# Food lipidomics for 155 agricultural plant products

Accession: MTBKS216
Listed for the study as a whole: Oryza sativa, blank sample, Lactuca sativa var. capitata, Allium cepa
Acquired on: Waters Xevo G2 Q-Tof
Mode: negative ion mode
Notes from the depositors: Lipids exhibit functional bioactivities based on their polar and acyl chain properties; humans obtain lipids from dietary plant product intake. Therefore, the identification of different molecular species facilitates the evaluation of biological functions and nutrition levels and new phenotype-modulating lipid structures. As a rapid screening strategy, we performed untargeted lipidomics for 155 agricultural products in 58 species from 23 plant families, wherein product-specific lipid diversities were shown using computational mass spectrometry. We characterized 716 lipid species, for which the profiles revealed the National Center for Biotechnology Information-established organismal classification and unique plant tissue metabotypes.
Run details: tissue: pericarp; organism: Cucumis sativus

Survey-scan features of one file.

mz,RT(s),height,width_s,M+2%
100.935,2,2.6e2,3,-
214.883,3,1.9e2,4,-
305.935,3,3.0e2,3,-
339.919,4,2.1e2,2,-
160.844,4,5.9e2,1,-
187.862,4,4.3e2,2,-
206.973,4,3.2e2,2,-
109.040,5,6.6e2,2,-
178.979,5,4.4e2,2,-
127.871,5,3.7e2,3,-
257.824,5,6.0e2,4,-
132.867,5,2.5e2,2,-
134.036,5,2.1e2,3,-
134.868,5,2.3e2,4,-
187.863,6,5.0e2,7,-
195.812,7,6.2e2,6,-
299.864,7,2.4e2,2,-
127.871,7,2.4e2,3,-
141.869,7,2.4e2,4,-
162.842,7,4.8e2,1,-
303.940,7,3.4e2,2,-
199.807,7,4.8e2,6,-
137.009,7,2.4e2,2,-
257.821,8,4.8e2,2,-
168.890,8,2.3e2,3,-
132.872,8,2.0e2,2,-
178.978,9,7.1e2,2,-
255.821,9,4.8e2,2,-
257.818,9,5.5e2,1,-
100.934,10,3.1e2,2,-
261.896,10,2.9e2,4,-
107.025,10,2.0e2,4,-
132.868,10,2.0e2,2,-
222.843,10,2.7e2,2,-
142.882,10,2.2e2,2,-
120.060,11,4.3e2,3,-
109.042,11,6.7e2,14,-
257.823,11,5.0e2,3,-
162.839,11,4.9e2,5,-
243.901,11,4.4e2,3,-
144.885,11,3.6e2,3,-
121.043,11,2.9e2,2,-
195.812,12,6.2e2,3,-
134.867,12,2.1e2,4,-
137.008,12,4.1e2,1,-
320.712,12,2.6e2,2,-
341.053,12,2.0e2,2,-
199.806,13,3.3e2,2,-
306.938,13,3.2e2,2,-
256.953,13,1.9e2,2,-
180.843,13,5.5e2,4,-
137.011,14,2.1e2,2,-
145.950,14,3.1e2,3,-
131.088,14,2.9e2,2,-
169.876,14,2.6e2,2,-
121.042,15,3.5e2,1,-
325.094,15,7.1e2,4,-
129.019,15,5.7e2,1,-
114.991,15,5.3e2,2,-
299.075,15,5.0e2,2,-
431.194,15,3.4e2,2,-
144.882,15,2.3e2,1,-
461.248,15,2.2e2,2,-
213.048,15,2.0e2,4,-
149.047,15,5.8e2,6,-
313.120,15,4.4e2,2,-
217.035,15,2.6e2,5,-
296.882,15,2.0e2,3,-
158.982,16,6.2e2,4,-
441.162,16,2.4e2,2,-
401.147,16,6.9e2,5,-
198.075,16,4.4e2,4,-
229.025,16,3.9e2,3,-
565.186,16,2.7e2,2,-
353.076,16,2.6e2,2,-
182.973,16,2.4e2,1,-
373.145,16,5.0e2,5,-
203.083,17,6.6e2,4,-
128.036,17,4.3e2,3,-
395.187,17,3.0e2,4,-
114.027,17,2.6e2,5,-
281.143,18,4.4e2,5,-
115.004,18,3.8e2,4,-
104.036,18,3.5e2,5,-
275.040,18,3.2e2,5,-
147.045,18,4.8e2,5,-
463.086,18,4.1e2,4,-
191.024,18,3.3e2,4,-
415.159,18,2.3e2,6,-
215.033,19,6.8e2,3,-
463.095,19,6.3e2,5,-
187.099,19,4.6e2,6,-
246.014,19,2.7e2,3,-
255.028,20,6.6e2,4,-
208.988,20,5.0e2,1,-
173.117,20,4.2e2,6,-
117.020,20,4.0e2,5,-
293.091,20,3.4e2,7,-
137.011,20,2.9e2,6,-
206.973,20,2.1e2,3,-
134.993,20,3.7e2,2,-
461.203,20,4.1e2,2,-
497.186,20,4.4e2,2,-
524.197,20,4.2e2,4,-
107.027,21,2.4e2,2,-
322.717,22,2.8e2,2,-
121.036,22,2.5e2,3,-
160.841,22,3.5e2,3,-
197.811,22,5.0e2,1,-
100.933,22,3.5e2,2,-
325.210,22,3.3e2,2,-
178.976,22,2.0e2,4,-
341.201,23,2.4e2,2,-
195.813,23,3.8e2,3,-
162.843,23,3.8e2,2,-
219.850,23,7.5e2,2,-
221.843,23,7.2e2,2,-
255.821,23,2.9e2,2,-
199.805,23,2.9e2,2,-
141.869,23,2.7e2,2,-
463.093,24,2.0e2,2,-
242.177,24,3.4e2,5,-
210.905,24,3.5e2,2,-
144.884,24,3.3e2,4,-
325.205,24,2.4e2,5,-
136.866,24,7.0e2,1,-
182.921,24,6.6e2,2,-
178.979,24,5.4e2,4,-
132.869,25,5.2e2,2,-
232.765,25,3.1e2,1,-
203.940,25,2.5e2,1,-
206.975,25,4.4e2,5,-
102.949,25,4.1e2,2,-
180.901,25,2.4e2,2,-
160.956,25,1.9e2,2,-
146.938,25,3.7e2,2,-
206.972,25,4.6e2,3,-
136.055,25,2.3e2,5,-
168.884,26,3.8e2,4,-
210.951,26,4.3e2,7,-
327.221,26,3.3e2,2,-
256.957,26,1.9e2,2,-
146.966,26,2.1e2,2,-
137.010,27,2.8e2,2,-
309.207,27,2.5e2,4,-
189.860,27,3.0e2,2,-
197.808,28,4.9e2,1,-
320.722,28,2.6e2,2,-
160.846,28,2.3e2,3,-
125.878,28,1.9e2,3,-
142.882,28,2.1e2,3,-
162.842,28,3.8e2,3,-
168.891,29,2.4e2,1,-
291.067,29,2.1e2,1,-
213.077,29,2.1e2,2,-
341.052,29,3.0e2,1,-
123.058,29,2.5e2,2,-
320.716,29,3.0e2,2,-
134.036,30,3.9e2,2,-
100.932,30,3.5e2,6,-
109.037,30,3.9e2,2,-
309.212,30,3.1e2,2,-
261.900,31,3.3e2,2,-
206.975,31,2.2e2,3,-
197.811,31,7.4e2,3,-
162.838,31,3.0e2,1,-
223.840,31,2.1e2,4,-
257.821,32,6.0e2,6,-
263.896,32,2.6e2,1,-
210.953,33,2.4e2,3,-
134.037,33,2.0e2,4,-
299.006,33,2.6e2,1,-
320.717,33,4.0e2,2,-
137.009,33,3.0e2,2,-
303.936,33,2.4e2,3,-
189.858,34,4.7e2,2,-
106.040,34,2.5e2,1,-
322.718,35,4.2e2,5,-
257.821,35,4.4e2,2,-
160.844,35,5.5e2,6,-
141.868,35,2.2e2,2,-
121.040,36,2.0e2,3,-
213.078,36,3.0e2,2,-
255.827,36,6.4e2,4,-
259.819,36,2.7e2,2,-
261.895,37,3.6e2,4,-
142.880,37,2.2e2,2,-
148.054,37,4.1e2,1,-
310.209,37,3.4e2,3,-
223.843,38,2.7e2,2,-
144.925,38,2.0e2,2,-
116.931,38,2.0e2,1,-
206.976,38,2.7e2,3,-
134.865,38,1.9e2,4,-
168.981,38,3.7e2,1,-
123.057,38,3.6e2,2,-
187.861,39,4.0e2,2,-
259.816,39,3.0e2,3,-
322.716,39,4.1e2,3,-
160.837,39,2.6e2,2,-
